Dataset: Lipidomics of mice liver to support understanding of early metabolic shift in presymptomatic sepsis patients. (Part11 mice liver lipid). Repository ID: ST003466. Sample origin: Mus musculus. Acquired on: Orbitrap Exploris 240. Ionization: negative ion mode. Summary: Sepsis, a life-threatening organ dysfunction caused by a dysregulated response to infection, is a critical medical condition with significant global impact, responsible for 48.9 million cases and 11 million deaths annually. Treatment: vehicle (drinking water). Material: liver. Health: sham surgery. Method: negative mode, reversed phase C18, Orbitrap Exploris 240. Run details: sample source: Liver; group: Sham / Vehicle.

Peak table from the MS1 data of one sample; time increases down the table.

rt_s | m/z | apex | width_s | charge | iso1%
850 | 1205.261 | 1.7e5 | 11 | 1 | 111
850 | 1243.241 | 8.0e4 | 7 | 1 | 101
851 | 758.606 | 7.4e4 | 5 | - | -
852 | 1402.184 | 4.1e5 | 4 | 1 | 100
852 | 1401.185 | 2.9e5 | 4 | - | -
852 | 743.139 | 2.1e5 | 5 | - | -
852 | 744.139 | 1.7e5 | 4 | - | -
852 | 1425.185 | 1.3e5 | 5 | 1 | 68
852 | 634.822 | 8.7e4 | 38 | - | -
852 | 297.047 | 4.0e5 | 3 | 1 | 17
852 | 203.087 | 3.2e5 | 4 | - | -
852 | 225.025 | 3.0e5 | 3 | - | -
852 | 668.575 | 2.5e5 | 4 | - | -
852 | 1334.305 | 2.4e5 | 5 | 1 | 120
852 | 1347.325 | 2.4e5 | 3 | 1 | 109
852 | 1400.184 | 2.1e5 | 5 | - | -
852 | 387.097 | 1.8e5 | 3 | 1 | 37
852 | 1442.277 | 1.8e5 | 5 | 1 | 98
852 | 1435.310 | 1.7e5 | 5 | 1 | 99
852 | 203.074 | 1.5e5 | 4 | - | -
852 | 241.056 | 1.3e5 | 3 | - | -
852 | 1026.250 | 1.2e5 | 3 | 1 | 44
852 | 1420.240 | 1.1e5 | 5 | 1 | 84
852 | 876.680 | 9.8e4 | 5 | - | -
852 | 201.071 | 9.6e4 | 5 | - | -
852 | 1462.192 | 9.0e4 | 4 | 1 | 76
852 | 1433.320 | 8.7e4 | 3 | 1 | 116
852 | 944.665 | 8.5e4 | 4 | - | -
853 | 995.664 | 4.0e5 | 5 | 1 | 47
853 | 224.027 | 2.8e5 | 3 | - | -
853 | 1063.652 | 2.1e5 | 5 | 1 | 62
853 | 849.661 | 2.1e5 | 4 | 1 | 65
853 | 240.059 | 1.3e5 | 4 | - | -
853 | 1057.636 | 1.3e5 | 5 | 1 | 68
853 | 1441.281 | 1.2e5 | 5 | - | -
853 | 1449.205 | 1.2e5 | 4 | 1 | 76
853 | 1125.623 | 1.2e5 | 4 | 1 | 62
853 | 989.648 | 1.1e5 | 5 | 1 | 72
853 | 1365.296 | 8.6e4 | 4 | 1 | 79
853 | 1131.642 | 8.4e4 | 5 | 1 | 80
853 | 1025.254 | 8.1e4 | 3 | - | -
853 | 1460.196 | 7.9e4 | 8 | - | -
853 | 302.899 | 7.0e4 | 9 | - | -
854 | 1410.214 | 2.2e5 | 5 | 1 | 132
854 | 917.649 | 1.2e5 | 5 | 1 | 59
854 | 1193.608 | 6.9e4 | 4 | - | -
854 | 1012.650 | 7.2e4 | 4 | - | -
855 | 675.515 | 6.8e4 | 3 | 1 | 55
856 | 685.543 | 4.3e5 | 4 | 1 | 45
856 | 753.530 | 2.6e5 | 3 | 1 | 36
856 | 346.018 | 1.7e5 | 14 | 1 | 13
856 | 756.373 | 1.4e5 | 4 | 1 | 28
856 | 766.400 | 1.3e5 | 3 | 1 | 54
856 | 252.997 | 1.2e5 | 13 | - | -
856 | 684.547 | 9.9e4 | 3 | - | -
856 | 807.487 | 7.0e4 | 3 | - | -
856 | 1363.207 | 1.1e5 | 6 | - | -
856 | 1361.209 | 8.3e4 | 6 | - | -
857 | 965.195 | 1.2e5 | 5 | 1 | 84
858 | 1268.174 | 1.2e5 | 3 | 1 | 76
861 | 310.931 | 4.5e5 | 94 | - | -
862 | 650.868 | 1.7e5 | 52 | - | -
862 | 791.536 | 1.5e5 | 4 | 1 | 71
862 | 1398.236 | 1.1e5 | 5 | - | -
862 | 830.571 | 8.3e4 | 4 | - | -
862 | 271.007 | 7.5e4 | 42 | - | -
862 | 565.281 | 6.8e4 | 11 | - | -
862 | 1330.211 | 3.2e5 | 3 | 1 | 89
862 | 203.087 | 3.2e5 | 3 | - | -
862 | 771.478 | 2.9e5 | 5 | 1 | 47
862 | 781.508 | 2.7e5 | 4 | 1 | 57
862 | 646.612 | 2.3e5 | 3 | - | -
862 | 582.880 | 2.3e5 | 88 | - | -
862 | 494.245 | 1.4e5 | 12 | - | -
862 | 726.540 | 1.3e5 | 3 | 1 | 47
862 | 1221.132 | 1.2e5 | 9 | - | -
862 | 203.074 | 1.2e5 | 8 | - | -
862 | 259.934 | 1.1e5 | 92 | - | -
862 | 718.855 | 1.1e5 | 59 | - | -
862 | 1424.171 | 1.0e5 | 8 | - | -
862 | 708.826 | 9.7e4 | 18 | - | -
862 | 1354.189 | 8.6e4 | 7 | 1 | 102
862 | 492.898 | 8.2e4 | 63 | - | -
862 | 1369.156 | 8.1e4 | 11 | - | -
862 | 227.493 | 7.8e4 | 5 | - | -
862 | 731.631 | 7.6e4 | 4 | - | -
862 | 698.630 | 7.2e4 | 4 | - | -
862 | 1190.245 | 7.1e4 | 8 | - | -
862 | 323.909 | 6.9e4 | 24 | - | -
863 | 1306.199 | 2.1e5 | 3 | 1 | 105
863 | 718.616 | 2.0e5 | 5 | 1 | 54
863 | 1304.198 | 1.7e5 | 3 | - | -
863 | 1311.189 | 1.5e5 | 7 | - | -
863 | 786.628 | 1.2e5 | 4 | - | -
863 | 201.071 | 1.2e5 | 4 | - | -
863 | 254.917 | 1.0e5 | 55 | - | -
863 | 1252.216 | 8.3e4 | 5 | - | -
863 | 604.871 | 7.3e4 | 8 | - | -
864 | 368.889 | 2.4e5 | 94 | - | -
864 | 924.674 | 1.5e5 | 4 | 1 | 55
864 | 232.915 | 1.3e5 | 92 | - | -
864 | 644.851 | 1.2e5 | 88 | - | -
864 | 712.838 | 1.1e5 | 74 | - | -
864 | 578.869 | 9.7e4 | 10 | - | -
864 | 1421.175 | 9.7e4 | 7 | 1 | 123
864 | 1458.204 | 7.9e4 | 7 | - | -
864 | 263.889 | 6.8e4 | 11 | - | -
864 | 856.688 | 4.6e5 | 5 | 1 | 56
864 | 846.659 | 2.1e5 | 4 | 1 | 58
864 | 736.562 | 2.0e5 | 5 | - | -
864 | 745.463 | 1.5e5 | 4 | - | -
864 | 755.493 | 1.5e5 | 3 | 1 | 44
864 | 747.460 | 1.0e5 | 3 | - | -
864 | 1346.159 | 7.4e4 | 9 | - | -
864 | 1368.158 | 7.3e4 | 9 | - | -
865 | 261.892 | 9.5e4 | 13 | - | -
865 | 424.911 | 9.0e4 | 90 | - | -
865 | 327.921 | 7.8e4 | 64 | - | -
865 | 1303.236 | 6.8e4 | 9 | - | -
866 | 1189.247 | 9.3e4 | 9 | - | -
866 | 1097.202 | 8.0e4 | 8 | 1 | 93
866 | 1187.251 | 7.0e4 | 4 | 1 | 104
866 | 1474.207 | 1.3e5 | 5 | - | -
866 | 530.867 | 6.9e4 | 47 | - | -
867 | 1463.334 | 4.6e5 | 3 | 1 | 123
867 | 1408.324 | 2.6e5 | 4 | 1 | 121
867 | 224.027 | 2.5e5 | 3 | - | -
867 | 225.025 | 2.0e5 | 3 | - | -
867 | 1475.207 | 1.8e5 | 5 | 1 | 135
867 | 297.047 | 1.6e5 | 3 | - | -
867 | 240.059 | 1.1e5 | 3 | - | -
867 | 387.097 | 8.8e4 | 3 | - | -
868 | 1484.231 | 1.4e5 | 5 | 1 | 97
868 | 1421.343 | 1.3e5 | 3 | 1 | 112
868 | 395.908 | 1.1e5 | 65 | - | -
868 | 241.057 | 7.8e4 | 3 | - | -
869 | 873.707 | 7.5e4 | 9 | - | -
872 | 1361.211 | 9.1e4 | 8 | 1 | 109
872 | 1364.206 | 8.5e4 | 12 | 1 | 78
872 | 1285.194 | 1.0e5 | 10 | 1 | 74
872 | 1312.205 | 7.5e4 | 8 | 1 | 65
873 | 607.328 | 1.0e5 | 11 | 1 | 39
873 | 1293.225 | 8.9e4 | 8 | 1 | 109
873 | 1248.219 | 4.4e5 | 6 | 1 | 95
873 | 694.635 | 3.3e5 | 4 | 1 | 47
873 | 1247.218 | 3.1e5 | 7 | - | -
873 | 1218.135 | 2.8e5 | 5 | 1 | 105
873 | 1217.135 | 2.1e5 | 5 | - | -
873 | 1309.188 | 1.7e5 | 7 | 1 | 90
873 | 684.607 | 1.3e5 | 4 | 1 | 59
873 | 221.842 | 7.1e4 | 11 | - | -
874 | 1157.168 | 3.1e5 | 5 | 1 | 111
874 | 666.841 | 7.0e4 | 50 | - | -
875 | 1235.256 | 2.0e5 | 4 | 1 | 57
875 | 1233.257 | 1.8e5 | 4 | 1 | 85
875 | 668.619 | 1.7e5 | 3 | 1 | 43
875 | 572.852 | 1.3e5 | 88 | - | -
875 | 219.845 | 1.0e5 | 11 | - | -
875 | 1331.306 | 3.4e5 | 4 | 1 | 103
875 | 1337.275 | 6.9e4 | 5 | 1 | 97
876 | 748.402 | 1.5e5 | 4 | 1 | 38
876 | 1188.251 | 1.0e5 | 6 | 1 | 114
876 | 1097.202 | 7.6e4 | 6 | - | -
877 | 1098.202 | 9.3e4 | 5 | 1 | 92
877 | 706.636 | 1.4e5 | 4 | 1 | 50
878 | 696.607 | 8.5e4 | 4 | - | -
879 | 693.597 | 3.4e5 | 4 | 1 | 45
879 | 748.607 | 2.9e5 | 4 | 1 | 52
879 | 794.597 | 1.0e5 | 5 | 1 | 69
879 | 712.646 | 7.0e4 | 5 | 1 | 56
881 | 1486.351 | 3.9e5 | 4 | 1 | 121
881 | 313.078 | 3.0e5 | 4 | 1 | 23
881 | 1483.343 | 2.4e5 | 4 | 1 | 110
881 | 224.027 | 1.7e5 | 3 | - | -
881 | 297.047 | 1.4e5 | 4 | - | -
881 | 225.025 | 1.3e5 | 3 | - | -
881 | 240.059 | 7.1e4 | 3 | - | -
881 | 1482.344 | 1.6e5 | 4 | - | -
885 | 1397.237 | 9.5e4 | 17 | 1 | 120
886 | 713.574 | 2.6e5 | 4 | 1 | 43
886 | 785.536 | 1.6e5 | 4 | 1 | 43
886 | 781.562 | 1.6e5 | 4 | 1 | 51
886 | 786.401 | 1.0e5 | 4 | 1 | 44
886 | 1234.257 | 7.7e4 | 5 | - | -
886 | 784.404 | 7.2e4 | 4 | - | -
889 | 1187.252 | 1.2e5 | 6 | 1 | 110
890 | 1189.250 | 1.6e5 | 5 | 1 | 60
891 | 1157.168 | 1.9e5 | 7 | 1 | 109
891 | 1405.326 | 1.9e5 | 3 | 1 | 122
893 | 239.060 | 2.1e5 | 5 | - | -
893 | 313.079 | 1.5e5 | 4 | 1 | 27
893 | 224.028 | 8.1e4 | 4 | - | -
893 | 225.025 | 7.1e4 | 4 | - | -
893 | 436.877 | 1.4e5 | 91 | - | -
893 | 297.047 | 9.2e4 | 5 | - | -
894 | 764.595 | 7.5e4 | 3 | 1 | 46
895 | 808.613 | 2.1e5 | 4 | 1 | 51
897 | 1340.267 | 6.8e4 | 24 | 1 | 73
900 | 1446.952 | 1.1e5 | 6 | 1 | 55
903 | 708.651 | 1.0e5 | 9 | 1 | 47
903 | 265.951 | 8.5e4 | 80 | - | -
903 | 1495.965 | 8.2e4 | 4 | 1 | 94
904 | 313.078 | 1.1e5 | 5 | 1 | 24
905 | 239.060 | 1.4e5 | 5 | - | -
905 | 1479.345 | 8.7e4 | 4 | 1 | 126
908 | 1395.933 | 1.2e5 | 5 | 1 | 82
910 | 1443.932 | 3.6e5 | 5 | 1 | 84
910 | 607.328 | 9.4e4 | 84 | - | -
911 | 1398.235 | 7.7e4 | 6 | 1 | 134
912 | 346.018 | 2.0e5 | 28 | 1 | 15
912 | 805.623 | 1.0e5 | 11 | 1 | 67
912 | 221.842 | 8.6e4 | 7 | - | -
912 | 831.564 | 7.7e4 | 3 | 1 | 52
912 | 491.359 | 2.5e5 | 6 | 1 | 30
912 | 723.478 | 1.5e5 | 5 | 2 | 76
912 | 212.911 | 1.4e5 | 8 | - | -
912 | 421.226 | 1.4e5 | 7 | 1 | 24
912 | 219.845 | 1.3e5 | 9 | - | -
912 | 873.610 | 1.3e5 | 4 | 1 | 57
912 | 1485.919 | 9.1e4 | 5 | 1 | 86
912 | 502.137 | 8.6e4 | 7 | 1 | 32
912 | 492.109 | 7.6e4 | 4 | - | -
912 | 763.576 | 7.4e4 | 9 | 1 | 57
912 | 494.106 | 7.0e4 | 5 | - | -
914 | 239.060 | 1.5e5 | 5 | - | -
914 | 313.078 | 9.9e4 | 5 | 1 | 26
916 | 1473.980 | 3.8e5 | 5 | 1 | 86
916 | 1495.962 | 1.1e5 | 5 | 1 | 67
924 | 1423.965 | 3.8e5 | 5 | 1 | 88
924 | 1445.947 | 1.3e5 | 5 | 1 | 97
925 | 223.028 | 3.0e5 | 4 | - | -
925 | 239.060 | 9.8e4 | 5 | - | -
925 | 313.078 | 7.6e4 | 5 | 1 | 26
926 | 724.486 | 7.8e4 | 5 | 2 | 105
928 | 1475.994 | 2.2e5 | 5 | 1 | 86
935 | 223.028 | 1.6e5 | 5 | - | -
939 | 1473.978 | 1.7e5 | 5 | 1 | 86
939 | 1425.980 | 1.0e5 | 6 | 1 | 86
941 | 1478.011 | 7.4e4 | 5 | 1 | 94
953 | 644.851 | 7.4e4 | 91 | - | -
967 | 598.854 | 7.1e4 | 72 | - | -
969 | 514.893 | 2.6e5 | 185 | - | -
969 | 446.906 | 2.8e5 | 181 | - | -
969 | 226.966 | 2.5e5 | 141 | - | -
969 | 504.864 | 1.2e5 | 175 | - | -
969 | 344.135 | 7.2e4 | 6 | - | -
969 | 492.362 | 7.1e4 | 13 | - | -
985 | 582.880 | 2.2e5 | 153 | - | -
987 | 877.662 | 9.5e4 | 34 | 1 | 69
999 | 786.842 | 7.5e4 | 122 | - | -
1010 | 572.852 | 1.2e5 | 184 | 1 | 17
1010 | 919.708 | 1.1e5 | 9 | 1 | 76
1012 | 491.359 | 2.3e5 | 9 | - | -
1012 | 640.839 | 1.2e5 | 167 | - | -
1013 | 708.826 | 8.8e4 | 177 | 1 | 27
1036 | 718.854 | 1.0e5 | 184 | - | -
1038 | 776.813 | 7.2e4 | 170 | 1 | 29
1129 | 326.188 | 7.2e4 | 89 | - | -
1137 | 288.859 | 6.9e4 | 59 | - | -
1138 | 277.184 | 8.9e4 | 174 | - | -
1141 | 329.085 | 7.6e4 | 158 | - | -
1143 | 297.153 | 1.5e5 | 303 | - | -
1145 | 228.903 | 1.2e5 | 196 | - | -
1146 | 313.880 | 7.7e4 | 84 | - | -
1148 | 255.922 | 1.3e5 | 226 | - | -
1148 | 379.156 | 9.7e4 | 147 | 1 | 24
1153 | 206.994 | 7.5e4 | 131 | - | -
1155 | 299.919 | 1.5e5 | 168 | - | -
1168 | 368.907 | 7.5e4 | 7 | - | -
1169 | 364.877 | 1.3e5 | 210 | - | -
1177 | 296.890 | 2.0e5 | 246 | - | -
1181 | 230.900 | 8.4e4 | 158 | - | -
1183 | 585.830 | 7.7e4 | 64 | - | -
1187 | 323.909 | 1.8e5 | 187 | - | -
1194 | 459.884 | 1.4e5 | 181 | - | -
1196 | 626.798 | 7.1e4 | 60 | - | -
1197 | 298.887 | 1.3e5 | 251 | - | -
1201 | 394.891 | 2.0e5 | 4 | - | -
1201 | 326.903 | 1.1e5 | 3 | - | -
1203 | 391.897 | 1.3e5 | 179 | - | -
1204 | 663.846 | 1.5e5 | 112 | - | -
1206 | 366.874 | 9.1e4 | 33 | - | -
1207 | 312.172 | 7.0e4 | 51 | - | -
1208 | 570.837 | 1.2e5 | 125 | - | -
1208 | 202.940 | 6.9e4 | 24 | - | -
1212 | 434.862 | 8.8e4 | 124 | - | -
1212 | 500.852 | 1.6e5 | 122 | - | -
1214 | 425.865 | 7.1e4 | 125 | - | -
1215 | 799.820 | 1.1e5 | 84 | - | -
1217 | 772.801 | 1.2e5 | 100 | - | -
1221 | 326.903 | 1.2e5 | 3 | - | -
1226 | 665.844 | 6.9e4 | 28 | - | -
1229 | 333.938 | 3.5e5 | 169 | - | -
1231 | 595.859 | 1.6e5 | 148 | - | -
1231 | 384.862 | 8.2e4 | 5 | - | -
1231 | 258.916 | 7.3e4 | 4 | - | -
1232 | 401.925 | 2.4e5 | 150 | - | -
1232 | 986.795 | 7.4e4 | 17 | - | -
1233 | 325.906 | 7.2e4 | 59 | - | -
1235 | 458.867 | 8.0e4 | 112 | - | -
1235 | 694.786 | 7.0e4 | 28 | - | -
1235 | 265.951 | 2.8e5 | 206 | - | -
1238 | 393.171 | 1.1e5 | 185 | - | -
1240 | 621.861 | 8.4e4 | 74 | - | -
1241 | 530.867 | 7.0e4 | 20 | - | -
1244 | 653.817 | 7.5e4 | 107 | - | -
1246 | 469.913 | 2.5e5 | 127 | - | -
1248 | 721.804 | 8.3e4 | 92 | - | -
1248 | 558.811 | 6.8e4 | 9 | - | -
1249 | 527.872 | 1.4e5 | 185 | - | -
1250 | 393.894 | 7.6e4 | 42 | - | -
1251 | 394.891 | 2.1e5 | 3 | - | -
1251 | 326.903 | 1.2e5 | 3 | - | -
1251 | 462.878 | 1.1e5 | 3 | - | -
1251 | 384.862 | 7.9e4 | 5 | - | -
1251 | 316.875 | 7.2e4 | 5 | - | -
1254 | 243.954 | 8.5e4 | 72 | - | -
1254 | 435.894 | 2.1e5 | 139 | - | -
1255 | 231.932 | 2.7e5 | 216 | - | -
1256 | 367.906 | 3.3e5 | 173 | - | -
1256 | 512.927 | 6.8e4 | 16 | - | -
1256 | 432.865 | 1.2e5 | 183 | - | -
1257 | 493.852 | 9.0e4 | 21 | - | -
1257 | 720.789 | 8.6e4 | 13 | - | -
1257 | 240.929 | 1.7e5 | 253 | - | -
1257 | 502.850 | 1.1e5 | 123 | - | -
1257 | 707.844 | 1.1e5 | 8 | - | -
1258 | 374.906 | 4.6e5 | 187 | - | -
1258 | 537.901 | 2.3e5 | 108 | - | -
1258 | 503.881 | 2.2e5 | 31 | - | -
1258 | 512.878 | 2.1e5 | 58 | - | -
1258 | 568.840 | 1.7e5 | 148 | - | -
1258 | 704.814 | 1.6e5 | 45 | 1 | 29
1258 | 774.799 | 8.9e4 | 14 | - | -
1258 | 357.877 | 8.8e4 | 49 | - | -
1258 | 475.886 | 8.0e4 | 28 | - | -
1258 | 629.828 | 7.4e4 | 5 | - | -
1259 | 308.916 | 2.5e5 | 118 | - | -
1259 | 741.860 | 2.0e5 | 6 | - | -
1259 | 636.827 | 2.0e5 | 106 | - | -
1259 | 673.875 | 1.9e5 | 89 | - | -
1259 | 376.903 | 1.6e5 | 20 | - | -
1259 | 731.833 | 1.5e5 | 85 | - | -
1259 | 571.868 | 1.4e5 | 33 | - | -
1259 | 638.824 | 1.3e5 | 5 | - | -
1259 | 809.846 | 1.3e5 | 7 | - | -
1259 | 840.788 | 1.0e5 | 14 | - | -
1259 | 908.777 | 9.6e4 | 16 | - | -
1259 | 867.806 | 9.4e4 | 12 | - | -
1259 | 935.797 | 8.8e4 | 7 | - | -
1259 | 858.762 | 7.4e4 | 7 | - | -
1259 | 584.815 | 7.0e4 | 15 | - | -
1259 | 850.818 | 2.7e5 | 7 | 1 | 23
1259 | 605.888 | 2.3e5 | 110 | - | -
1259 | 444.891 | 1.8e5 | 88 | - | -
1259 | 1054.781 | 1.7e5 | 6 | - | -
1259 | 201.071 | 1.5e5 | 7 | - | -
1259 | 594.842 | 1.4e5 | 91 | - | -
1259 | 877.834 | 1.4e5 | 7 | - | -
1259 | 352.912 | 1.3e5 | 6 | - | -
1259 | 920.805 | 1.3e5 | 5 | - | -
1259 | 639.856 | 1.2e5 | 12 | - | -
1259 | 204.940 | 1.2e5 | 96 | - | -
1259 | 526.854 | 1.2e5 | 100 | - | -
1259 | 379.931 | 1.2e5 | 4 | - | -
1259 | 215.869 | 1.2e5 | 3 | - | -
1259 | 825.820 | 1.1e5 | 8 | - | -
1259 | 964.798 | 1.1e5 | 4 | - | -
1259 | 893.806 | 1.0e5 | 9 | - | -
1259 | 596.840 | 1.0e5 | 6 | - | -
1259 | 420.899 | 9.9e4 | 7 | - | -
1259 | 626.859 | 8.5e4 | 5 | - | -
1259 | 788.776 | 7.8e4 | 5 | - | -
1259 | 216.937 | 7.3e4 | 10 | - | -
1260 | 838.853 | 3.4e5 | 5 | 1 | 26
1260 | 906.839 | 2.4e5 | 5 | - | -
1260 | 371.901 | 2.3e5 | 9 | - | -
1260 | 439.888 | 2.1e5 | 9 | - | -
1260 | 643.851 | 1.9e5 | 4 | - | -
1260 | 507.876 | 1.7e5 | 7 | - | -
1260 | 784.830 | 1.6e5 | 5 | - | -
1260 | 974.828 | 1.5e5 | 6 | - | -
1260 | 828.823 | 1.5e5 | 4 | - | -
1260 | 779.825 | 1.5e5 | 5 | - | -
1260 | 711.838 | 1.4e5 | 6 | - | -
1260 | 847.811 | 1.4e5 | 6 | 1 | 75
1260 | 624.861 | 1.3e5 | 5 | - | -
1260 | 556.874 | 1.2e5 | 5 | - | -
1260 | 1116.751 | 1.2e5 | 5 | - | -
1260 | 692.849 | 1.2e5 | 7 | - | -
1260 | 239.949 | 1.0e5 | 4 | - | -
1260 | 664.828 | 9.1e4 | 8 | - | -
1260 | 710.826 | 8.4e4 | 7 | - | -
1260 | 747.838 | 8.3e4 | 6 | - | -
1260 | 553.874 | 8.3e4 | 72 | - | -
1260 | 988.793 | 8.2e4 | 5 | - | -
1260 | 977.772 | 8.1e4 | 6 | - | -
1260 | 659.825 | 7.8e4 | 7 | - | -
1260 | 842.788 | 7.7e4 | 17 | - | -
1260 | 910.777 | 7.5e4 | 6 | - | -
